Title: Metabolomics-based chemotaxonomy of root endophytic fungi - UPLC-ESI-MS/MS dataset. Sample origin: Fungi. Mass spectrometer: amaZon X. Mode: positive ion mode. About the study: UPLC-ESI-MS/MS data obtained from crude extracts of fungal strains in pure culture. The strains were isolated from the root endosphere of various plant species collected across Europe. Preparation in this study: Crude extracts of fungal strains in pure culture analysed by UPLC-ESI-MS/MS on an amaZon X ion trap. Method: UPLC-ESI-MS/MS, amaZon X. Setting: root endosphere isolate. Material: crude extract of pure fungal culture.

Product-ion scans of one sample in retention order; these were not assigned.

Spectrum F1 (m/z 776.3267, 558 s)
- ABUNDANT (above 25% of base peak): 756.4948, 757.3799, 758.3310
- LESS ABUNDANT (5-25%): 300.1548, 759.3677, 757.6245, 741.1611, 721.3638, 739.4500, 740.4271, 282.1581, 462.9916, 720.3828, 743.1509, 716.3887, 758.6544, 759.5707, 722.2785, 738.2474, 714.3334, 481.1087, 715.2612, 482.0360, 738.6359, 397.1947, 741.3708, 479.9916, 759.0759

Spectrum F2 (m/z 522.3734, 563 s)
- ABUNDANT (above 25% of base peak): 183.9651, 504.1892
- LESS ABUNDANT (5-25%): 505.1857, 433.1036, 185.0007
- LOW ABUNDANCE (below 5%): 434.1098, 417.0971

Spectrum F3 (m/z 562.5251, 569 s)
- ABUNDANT (above 25% of base peak): 183.9935
- LESS ABUNDANT (5-25%): 546.1652, 378.1960, 544.0578, 516.0833, 540.8662, 534.3032, 479.8343, 526.0946, 518.3312, 546.3388, 543.1874, 484.1471, 454.1470, 500.0219, 391.3665, 518.0120, 480.2092
- LOW ABUNDANCE (below 5%): 503.0613, 452.0844, 518.6827, 528.0013, 438.3653, 386.2758, 455.0045, 305.9910, 524.9003, 479.0219

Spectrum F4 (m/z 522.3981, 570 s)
- ABUNDANT (above 25% of base peak): 504.1891, 183.9619
- LESS ABUNDANT (5-25%): 505.1617
- LOW ABUNDANCE (below 5%): 184.9563, 503.1305, 463.1775, 475.9095, 392.0100, 477.0818, 384.1793, 278.0531, 502.2531, 265.9593, 503.7691, 219.8034, 460.9285, 504.7781, 476.8259, 445.0843, 433.0551, 388.9592, 351.8029, 241.0840, 418.2023, 487.1184, 166.0842, 475.0866, 482.1153

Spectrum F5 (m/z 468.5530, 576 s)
- ABUNDANT (above 25% of base peak): 212.0359, 450.2179
- LESS ABUNDANT (5-25%): 212.9949, 300.1605, 194.0003, 451.1330, 432.1920
- LOW ABUNDANCE (below 5%): 282.2257, 450.9242, 265.2256, 318.0542, 194.9623, 396.0218, 146.9758, 389.0534, 135.0443, 294.0844, 136.0746, 438.1530, 234.9595, 448.1824, 197.0527, 396.8971, 448.9539, 170.1460

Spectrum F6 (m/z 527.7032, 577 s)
- ABUNDANT (above 25% of base peak): 510.2975, 509.2856, 508.3559, 229.0811, 510.0138, 491.3135, 153.9764, 511.1877, 484.0894, 271.0585
- LESS ABUNDANT (5-25%): 482.0609, 170.9736, 282.1755, 210.0532, 492.0235, 371.0996, 465.4489, 496.3264, 515.5224, 318.1231, 270.0488, 254.0231, 281.0785, 412.9595, 235.0845, 487.3347, 345.0844, 483.0581

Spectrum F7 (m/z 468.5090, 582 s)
- ABUNDANT (above 25% of base peak): 212.0454, 211.1106, 451.1706, 452.0984, 282.0992
- LESS ABUNDANT (5-25%): 450.1847, 213.0460, 194.9051, 344.1763, 195.0710, 148.1157, 322.0865, 150.8653, 318.0911, 449.9897, 177.1468, 335.0530, 449.0024, 367.9910, 281.0242, 338.1155, 336.0218, 356.3028, 432.1388, 240.8969, 304.3710, 421.9282, 433.0844

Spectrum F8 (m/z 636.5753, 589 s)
- ABUNDANT (above 25% of base peak): 618.4224, 619.3721, 380.0123, 362.0820, 300.2155
- LESS ABUNDANT (5-25%): 617.3253, 282.1365, 600.4529, 363.0828, 619.5610, 620.2372, 265.0924, 601.4315, 620.5131, 301.1405, 283.1527, 555.1086, 476.0727, 328.1105
- LOW ABUNDANCE (below 5%): 341.1787, 378.0133, 344.0814, 332.0505, 418.4773, 381.0807, 255.0298, 260.9592, 345.1409

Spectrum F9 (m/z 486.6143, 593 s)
- ABUNDANT (above 25% of base peak): 230.0490
- LESS ABUNDANT (5-25%): 198.0509, 468.2792, 231.0241, 300.1123
- LOW ABUNDANCE (below 5%): 469.0923, 450.2386, 282.1394, 301.1313, 469.2945, 198.9994, 232.0936, 451.2624

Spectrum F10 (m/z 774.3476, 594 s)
- ABUNDANT (above 25% of base peak): 756.5357, 754.5032, 757.5103, 772.4383
- LESS ABUNDANT (5-25%): 755.5022, 738.4576, 736.4812, 300.1315, 737.4861, 739.4976, 518.0576, 431.0113
- LOW ABUNDANCE (below 5%): 480.1560, 438.1248, 755.9154, 755.0101, 692.2681, 724.5054, 738.7365, 456.0746, 740.5229, 282.1556, 516.2020, 407.0663, 644.4608, 689.2702, 757.0515, 481.2083

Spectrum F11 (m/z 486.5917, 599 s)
- ABUNDANT (above 25% of base peak): 230.0375
- LESS ABUNDANT (5-25%): 468.1216, 198.0348, 231.0370, 441.0863, 469.2854, 359.0424, 300.2217, 314.9510
- LOW ABUNDANCE (below 5%): 468.3128, 316.0357, 283.1522, 469.7527, 450.1396, 467.1294, 186.0626, 291.0573, 423.2281, 464.0534, 160.8969, 424.0534, 422.0217, 454.1468, 182.0528, 251.9905, 301.1473, 440.7158, 453.0240

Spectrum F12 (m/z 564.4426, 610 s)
- ABUNDANT (above 25% of base peak): 183.9783
- LESS ABUNDANT (5-25%): 547.2921, 546.0940, 302.1016, 475.9280, 504.1847, 548.2100, 545.0290, 544.0746, 381.0657, 218.9354, 386.8067, 184.8164, 502.9861, 403.9941, 437.0083, 175.0528, 505.1953, 518.9553, 499.9290, 457.0860, 321.7719, 546.4349, 546.5811, 300.1667, 410.1167, 481.0973, 519.6177

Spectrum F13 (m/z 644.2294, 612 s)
- ABUNDANT (above 25% of base peak): 624.3485, 459.0374, 626.2209, 625.3544, 627.1790, 434.1363, 428.0278, 310.8703, 510.1559, 501.1785, 628.1506, 543.2050, 627.3831, 301.0565, 566.9350, 589.4247, 599.0306, 609.2194, 500.1667, 557.2720
- LESS ABUNDANT (5-25%): 309.9591, 482.0253, 601.8729, 321.9594, 560.9752, 626.4376, 484.1762, 598.3909

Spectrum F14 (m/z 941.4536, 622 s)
- ABUNDANT (above 25% of base peak): 497.1216, 467.1173, 498.1487
- LESS ABUNDANT (5-25%): 495.1506, 483.0884, 513.1521, 465.1051, 496.1349, 468.0843, 481.1375, 923.4627, 449.0766, 499.1215, 479.1222, 922.4153
- LOW ABUNDANCE (below 5%): 469.1275, 921.3611, 923.0815, 514.1427, 515.0614, 485.1090, 480.0554, 482.1492, 450.1026, 924.4459, 868.5784, 484.0572, 452.0452

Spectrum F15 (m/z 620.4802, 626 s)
- ABUNDANT (above 25% of base peak): 344.1110, 448.1271, 602.3853, 443.1328, 417.1852, 603.3013, 585.1970, 584.3051, 604.3713, 425.1389
- LESS ABUNDANT (5-25%): 368.8267, 289.0161, 562.1634, 267.0665, 328.0632, 363.9957, 370.9590, 449.1027, 331.0396, 471.1446, 300.1494, 602.9493, 366.1781, 333.0219, 508.3344, 418.1964, 451.9907, 464.8701

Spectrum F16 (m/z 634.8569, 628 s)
- ABUNDANT (above 25% of base peak): 618.4235, 616.4149, 617.4167
- LESS ABUNDANT (5-25%): 598.4246, 362.0640, 600.4137, 360.0706, 300.1472
- LOW ABUNDANCE (below 5%): 344.0805, 615.3163, 374.1891, 599.3439, 378.0781, 282.1583, 342.0248, 380.1201, 582.4673, 329.1942, 318.0402, 588.0544, 344.9315, 255.0640, 379.0105, 376.1038, 336.0043, 283.1823, 282.8139, 530.1782

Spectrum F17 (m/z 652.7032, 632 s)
- ABUNDANT (above 25% of base peak): 634.4252, 616.4158, 635.3785, 617.4149
- LESS ABUNDANT (5-25%): 598.3552, 599.4522, 618.4326, 636.3916, 633.3082
- LOW ABUNDANCE (below 5%): 600.4020, 316.8807, 300.1149, 359.9787, 378.0272, 580.4138, 535.2720, 318.0080, 607.2355, 610.2686, 266.1466, 568.3309, 590.2619, 243.0216, 324.0827, 337.0533, 591.3651, 356.9282, 304.8655

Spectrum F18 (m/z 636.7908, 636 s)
- ABUNDANT (above 25% of base peak): 618.4307, 619.4218
- LESS ABUNDANT (5-25%): 620.4403, 362.1079, 600.4371
- LOW ABUNDANCE (below 5%): 300.1544, 617.4099, 601.4166, 344.1169, 363.1118, 380.0548, 542.4136, 374.1112, 554.1072, 264.1992

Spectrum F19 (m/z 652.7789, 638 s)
- ABUNDANT (above 25% of base peak): 634.4150, 616.4264, 635.4058
- LESS ABUNDANT (5-25%): 617.4543, 636.3404, 598.3408, 633.4498, 569.0874
- LOW ABUNDANCE (below 5%): 377.9618, 551.1993, 227.1952, 318.0673, 360.0250, 572.0662, 494.8996, 636.6854, 618.3474, 570.0953, 513.2018, 592.9772, 606.2171, 565.0994, 426.0526, 618.0849, 609.2862, 604.8063, 623.2096, 615.8586

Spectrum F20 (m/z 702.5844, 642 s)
- ABUNDANT (above 25% of base peak): 503.0723, 685.3449
- LESS ABUNDANT (5-25%): 683.3303, 504.0306, 686.4739, 684.3279, 415.0237, 667.4327, 308.9951, 459.0767, 666.3962, 691.8968, 641.2087, 335.0743, 409.0818, 485.0164, 353.0095, 504.1552
- LOW ABUNDANCE (below 5%): 404.9484, 478.9913, 504.8970, 349.9282, 619.0872, 438.8670, 541.1080, 406.9702, 350.9870, 668.3801

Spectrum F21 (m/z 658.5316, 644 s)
- ABUNDANT (above 25% of base peak): 459.0482
- LESS ABUNDANT (5-25%): 639.3362, 641.3676, 460.0442, 640.4075
- LOW ABUNDANCE (below 5%): 415.1346, 318.9927, 245.9103, 374.9123, 328.0060, 370.9844, 416.0965, 598.4219, 640.9529, 643.1021, 400.1338, 461.1221, 569.2738, 340.0976, 220.8866, 621.2087, 352.9283, 459.7419, 238.9789, 458.1749, 613.1885, 638.7801, 572.8989

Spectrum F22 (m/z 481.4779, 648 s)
- ABUNDANT (above 25% of base peak): 355.0120
- LESS ABUNDANT (5-25%): 355.9837, 283.0173, 463.0687, 465.1409
- LOW ABUNDANCE (below 5%): 461.0267, 464.0681, 462.1209, 357.0462, 422.9628, 464.6504

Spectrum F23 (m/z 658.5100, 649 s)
- ABUNDANT (above 25% of base peak): 641.3917, 459.0691, 640.3644, 642.4219, 639.4092, 378.1649, 458.8030, 600.3931, 624.4696, 597.2605
- LESS ABUNDANT (5-25%): 376.9801, 619.3754, 495.2195, 598.3235, 308.9711, 639.1296, 393.1689, 401.9205, 391.0420, 515.1671, 218.9156, 356.1791, 343.0221, 629.3438, 559.1398, 498.2718, 460.0042, 355.0842

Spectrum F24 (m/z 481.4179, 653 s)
- ABUNDANT (above 25% of base peak): 355.0175, 463.0315
- LESS ABUNDANT (5-25%): 283.0258, 356.0587, 465.0335, 462.1873, 383.0450, 464.0312, 408.3657, 436.9652, 445.0966, 381.0215, 297.0001, 372.0219
- LOW ABUNDANCE (below 5%): 465.2654, 177.8654, 464.2028, 403.9279, 434.9424, 423.0209, 452.0483, 449.1225, 461.0433, 169.9906, 356.9594, 353.9644, 398.0531, 353.0453

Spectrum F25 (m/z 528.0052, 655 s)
- ABUNDANT (above 25% of base peak): 272.0575, 510.3192
- LESS ABUNDANT (5-25%): 198.0447, 273.0052, 327.0139, 509.0771, 511.3554
- LOW ABUNDANCE (below 5%): 300.1326, 509.3163, 492.4050, 497.0714, 282.1698, 466.1131, 265.0685, 169.0947, 483.0521, 508.2965, 198.9592, 495.0483, 327.9855, 180.0304, 461.0228, 366.9629, 496.2312, 493.1385, 477.1662, 271.1785, 493.7718

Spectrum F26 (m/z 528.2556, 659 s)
- ABUNDANT (above 25% of base peak): 509.1977, 272.0738, 510.2939, 327.0276
- LESS ABUNDANT (5-25%): 508.5277, 272.9670, 483.1554, 269.9796, 465.0857, 328.0659
- LOW ABUNDANCE (below 5%): 198.0139, 510.9303, 507.8669, 315.0782, 490.2816, 442.9908, 270.9484, 511.1981, 436.9341, 421.0401, 480.2331, 207.9278, 484.8342, 330.0356, 413.1472, 495.2279, 282.0531, 277.8660

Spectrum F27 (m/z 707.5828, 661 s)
- ABUNDANT (above 25% of base peak): 689.3420, 688.3271, 690.4586, 663.2996, 691.4388, 688.5963
- LESS ABUNDANT (5-25%): 660.1663, 672.2301, 661.2480, 395.0004, 671.2827, 476.2094, 521.0668, 400.1172, 632.5103, 633.6782, 568.3082, 566.1788, 654.4283, 551.8029, 277.3350, 249.9033, 635.3659, 662.2609, 538.0946, 670.5759, 434.7764, 456.1308

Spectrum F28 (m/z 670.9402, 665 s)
- ABUNDANT (above 25% of base peak): 328.0799, 356.0560, 370.0215
- LESS ABUNDANT (5-25%): 329.0993, 338.0724, 357.0121, 371.0341
- LOW ABUNDANCE (below 5%): 338.9781, 358.0633, 610.3389, 330.0526, 372.0357, 212.0316, 611.5802, 222.0299, 611.3275, 653.3408, 240.0293

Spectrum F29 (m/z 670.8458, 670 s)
- ABUNDANT (above 25% of base peak): 328.0578, 356.0251, 370.0775, 357.0385, 338.0138
- LESS ABUNDANT (5-25%): 329.0504, 371.0294, 651.3386, 653.4171, 338.9951, 377.2434, 652.2560
- LOW ABUNDANCE (below 5%): 330.0187, 533.1654, 414.1519, 652.4876, 610.2677, 312.0272, 489.1695, 587.0626, 414.9734, 537.1781, 626.1824, 326.9421, 669.2892, 569.2532, 383.0453, 638.2034

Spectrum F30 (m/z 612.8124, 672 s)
- ABUNDANT (above 25% of base peak): 312.0519, 313.0829
- LESS ABUNDANT (5-25%): 356.0614, 185.9757, 595.2646, 594.4829, 594.2430
- LOW ABUNDANCE (below 5%): 578.4390, 593.2925, 357.0413, 187.0253, 567.1102, 596.2645, 357.9951, 314.0424, 532.0840, 596.5199, 172.0067, 595.4456, 575.2876, 338.0783, 226.1339, 577.4369, 560.3683, 541.4180, 199.0793, 211.9348, 433.1176

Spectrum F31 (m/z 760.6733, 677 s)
- ABUNDANT (above 25% of base peak): 504.2033, 505.1852, 740.4847
- LESS ABUNDANT (5-25%): 742.5279, 741.5149, 547.1674, 743.4921, 744.4572, 724.5120, 293.0482, 706.4749, 744.6236
- LOW ABUNDANCE (below 5%): 344.0869, 486.2477, 300.1546, 256.9684, 742.2108, 715.3278, 293.9784, 723.4305, 722.4236, 502.2697, 725.5101, 678.2543, 678.5677, 740.7969, 714.5382, 580.4534

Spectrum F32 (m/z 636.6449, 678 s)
- ABUNDANT (above 25% of base peak): 618.4429, 600.4170, 619.4182
- LESS ABUNDANT (5-25%): 601.3995, 620.3929, 582.3579
- LOW ABUNDANCE (below 5%): 602.4362, 473.1203, 617.2392, 555.1664, 344.1255, 362.0539, 617.4179, 552.4205, 570.5205, 439.0365, 422.8971, 556.0609, 572.1782, 572.3693, 299.9921, 583.3688, 591.3196, 605.3236, 588.3824, 240.0848, 593.3654, 183.9907

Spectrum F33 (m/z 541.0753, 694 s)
- ABUNDANT (above 25% of base peak): 460.0316, 333.9912, 459.2588, 458.9161, 315.0027, 316.0057
- LESS ABUNDANT (5-25%): 460.7805, 333.0618, 458.6739, 459.5222, 388.9280, 334.3492, 256.0843, 457.9064, 521.0665, 353.9594, 496.1780, 326.9794, 505.1780, 395.0530, 461.0076, 264.9278, 523.9589, 334.9594
- LOW ABUNDANCE (below 5%): 419.3355, 324.1150, 317.0536, 334.6851

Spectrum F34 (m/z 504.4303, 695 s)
- ABUNDANT (above 25% of base peak): 315.0616, 333.0775, 458.9470, 316.0653
- LESS ABUNDANT (5-25%): 334.0296, 458.3595, 333.6891, 457.9226
- LOW ABUNDANCE (below 5%): 459.9675, 334.3246, 342.0574, 191.0766, 420.7271, 472.0360, 334.6864, 457.6786

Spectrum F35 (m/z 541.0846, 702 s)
- ABUNDANT (above 25% of base peak): 523.2406, 318.1049, 524.2006
- LESS ABUNDANT (5-25%): 522.2301, 460.0345, 525.1534, 327.0307, 465.0694, 521.2163, 319.1049, 316.0801, 459.5172, 503.1295, 458.8904, 461.0662, 317.1384, 497.1929, 495.1918, 461.9882, 459.0492, 522.6801, 352.0321, 426.0943, 329.0417, 416.9592, 333.1489, 506.5557
- LOW ABUNDANCE (below 5%): 311.2405

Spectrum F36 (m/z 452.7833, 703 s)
- ABUNDANT (above 25% of base peak): 312.2255
- LESS ABUNDANT (5-25%): 313.2296, 310.2100, 172.1423, 184.1086
- LOW ABUNDANCE (below 5%): 311.2358, 314.1317

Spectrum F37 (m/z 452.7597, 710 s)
- ABUNDANT (above 25% of base peak): 312.2327
- LESS ABUNDANT (5-25%): 313.2336, 310.2207, 172.1213, 184.1305
- LOW ABUNDANCE (below 5%): 314.2570, 311.2152, 435.0904, 391.0040

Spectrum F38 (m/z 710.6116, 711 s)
- ABUNDANT (above 25% of base peak): 454.1514, 452.1630, 692.5182, 422.1463, 693.4788, 453.1184
- LESS ABUNDANT (5-25%): 690.4948, 423.0666, 694.5659, 455.1917, 691.2896, 691.5695, 456.2140, 300.2226, 674.4156, 466.1464, 408.1453, 675.3871, 360.9817, 663.3675, 327.9423, 265.1851, 329.0227, 708.5107, 436.1421
- LOW ABUNDANCE (below 5%): 409.0206, 664.4730, 410.1118

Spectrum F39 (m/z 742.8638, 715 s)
- ABUNDANT (above 25% of base peak): 486.1482, 724.5239, 725.4760, 468.1790
- LESS ABUNDANT (5-25%): 487.2103, 584.3507, 726.5253, 300.1227, 600.3655, 740.5039, 708.5314, 469.1659, 680.5786, 328.0821, 399.2237, 301.1770, 707.5518, 488.2515, 723.3479, 344.0209, 282.1323, 398.0765, 256.9637, 427.1122, 440.1448, 681.3447, 246.9809, 484.1778

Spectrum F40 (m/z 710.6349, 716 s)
- ABUNDANT (above 25% of base peak): 454.1733, 708.5617, 690.5549, 691.5723, 692.4792, 693.4946, 568.3558, 694.4778, 452.1804, 663.3809, 455.1469
- LESS ABUNDANT (5-25%): 569.2789, 408.1898, 664.5093, 453.1590, 422.1458, 583.5774, 450.2150, 409.1399, 629.2448, 466.1237, 583.2340, 456.2003, 674.3581, 584.3015, 556.3132, 665.3481, 393.1395

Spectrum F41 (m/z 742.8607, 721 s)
- ABUNDANT (above 25% of base peak): 724.5425, 725.4944, 486.1666
- LESS ABUNDANT (5-25%): 723.5460, 726.5049, 722.5771, 487.2619, 708.4956, 468.1855, 706.5292, 484.1188, 469.1733, 707.5457, 391.1469, 709.5543, 300.1107, 740.5514
- LOW ABUNDANCE (below 5%): 425.0888, 454.2666, 356.2051, 661.2952, 681.3929, 601.3246, 488.1443, 688.4866, 426.0132, 696.4543, 400.0790

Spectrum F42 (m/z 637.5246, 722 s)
- ABUNDANT (above 25% of base peak): 555.0718, 556.1514, 621.2441, 618.2990, 619.2330, 620.4082, 463.0759, 319.0131, 606.3470, 337.1271, 556.9700
- LESS ABUNDANT (5-25%): 467.0780, 617.2480, 300.9569, 575.2222, 369.3156, 511.0410, 449.0073, 602.3303, 554.0878, 479.0443, 411.0679, 620.1810, 572.4885, 577.3670, 244.9676, 601.2297, 224.9231

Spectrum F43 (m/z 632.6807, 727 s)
- ABUNDANT (above 25% of base peak): 614.4315, 318.1142, 376.1242, 615.5614, 319.1018, 596.4333, 300.1678
- LESS ABUNDANT (5-25%): 282.1855, 375.0439, 377.0557, 613.1829, 613.4960, 358.0859, 597.2079, 551.0485, 320.0320, 549.0591, 616.3641, 551.2105, 550.1647, 573.2659, 579.3165, 587.2488, 595.2511, 341.1409, 552.1472, 505.1000, 602.2865

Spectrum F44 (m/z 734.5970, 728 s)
- ABUNDANT (above 25% of base peak): 467.1011, 714.5234, 715.4572, 468.1328
- LESS ABUNDANT (5-25%): 716.5472, 689.3796, 696.4633, 717.5378, 699.4416, 718.4813, 480.1379, 697.4705, 690.3149, 434.1642, 451.0830, 437.1373, 572.3079, 494.1440, 591.3658, 323.0728, 321.1033, 469.0424, 616.3487, 651.0616, 435.0780, 405.1377
- LOW ABUNDANCE (below 5%): 686.6411, 700.3687

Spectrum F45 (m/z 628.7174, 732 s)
- ABUNDANT (above 25% of base peak): 356.0673, 314.0922, 548.3746, 578.3894, 346.1132, 560.3548, 326.1106, 357.0397
- LESS ABUNDANT (5-25%): 549.3466, 579.3794, 315.1130, 580.4026, 596.4615, 316.1297, 561.3926, 592.4438, 347.0823, 327.1319, 370.0733, 352.1365, 294.1474, 562.3807
- LOW ABUNDANCE (below 5%): 340.1197, 550.3372, 581.4955, 597.3733, 610.4125, 295.1292

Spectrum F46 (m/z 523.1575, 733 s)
- ABUNDANT (above 25% of base peak): 315.0084, 315.9794, 502.9621, 507.2361, 441.7377, 227.0866, 487.0969, 441.2094, 437.1160
- LESS ABUNDANT (5-25%): 228.1468, 363.0755, 251.0341, 504.0581, 444.1308, 495.0218, 476.3032, 443.0245, 439.1226, 424.1157, 505.9633, 435.1152, 334.0817, 464.1783, 504.2455, 283.1155, 268.0887, 505.4614, 479.0846

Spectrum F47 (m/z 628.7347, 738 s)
- ABUNDANT (above 25% of base peak): 356.1113, 314.0833, 477.1295, 479.1004, 346.0950, 578.4186, 560.3821, 583.1608, 548.3303, 580.4099, 609.3667, 315.1276, 480.1637, 611.3384, 545.0320, 316.0547, 374.1499, 370.0838
- LESS ABUNDANT (5-25%): 326.0840, 358.0786, 294.2703, 357.0454, 561.4738, 478.0585, 481.0856, 268.8948, 610.2993, 596.3506

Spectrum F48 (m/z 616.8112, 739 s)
- ABUNDANT (above 25% of base peak): 301.0949, 598.4350, 360.1220
- LESS ABUNDANT (5-25%): 599.4528, 302.0976, 361.0988, 282.1019, 300.1435
- LOW ABUNDANCE (below 5%): 580.3904, 318.1155, 597.2817, 600.3588, 477.1177, 503.1562, 571.1846, 317.0204, 556.6804, 355.9911, 535.1411, 419.0101, 479.0721, 581.3270, 338.9281, 569.2217, 565.6798, 596.5529, 463.0593, 533.1417

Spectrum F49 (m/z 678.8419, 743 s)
- ABUNDANT (above 25% of base peak): 538.3093, 539.3077, 553.3566, 296.0350
- LESS ABUNDANT (5-25%): 554.3228, 297.0352, 540.2493, 268.0425, 281.9982, 254.0022, 499.2718, 422.1421, 552.2576, 242.0060, 526.2949, 522.2609
- LOW ABUNDANCE (below 5%): 527.2421, 326.0441, 269.0267, 555.3137, 238.0341, 510.2231, 500.2286, 523.3947, 211.0865, 378.1790, 243.0322, 253.0580

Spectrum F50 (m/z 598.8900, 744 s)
- ABUNDANT (above 25% of base peak): 458.1714, 459.2328
- LESS ABUNDANT (5-25%): 446.1717, 216.0079, 442.1558, 460.2096, 581.2739, 342.1671, 472.1667, 447.1398, 473.1952, 362.0887
- LOW ABUNDANCE (below 5%): 551.3098, 474.3009, 299.0786, 249.9412, 190.0170, 579.2982, 326.1703, 449.1778, 565.3091, 320.0515, 258.0239, 328.0452, 346.0792, 307.1895, 430.2201, 391.0516

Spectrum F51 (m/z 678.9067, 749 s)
- ABUNDANT (above 25% of base peak): 538.3237, 553.3362, 539.3240, 554.3600, 522.2837, 499.2762
- LESS ABUNDANT (5-25%): 552.3395, 282.0410, 523.3727, 296.0601, 500.2110, 239.0370, 540.3585, 526.4017, 527.3734
- LOW ABUNDANCE (below 5%): 484.2996, 555.3027, 468.1451, 524.3741, 255.0093, 282.9871, 326.0260, 551.3354, 536.2765, 676.6032, 578.4245, 297.0551, 228.0016
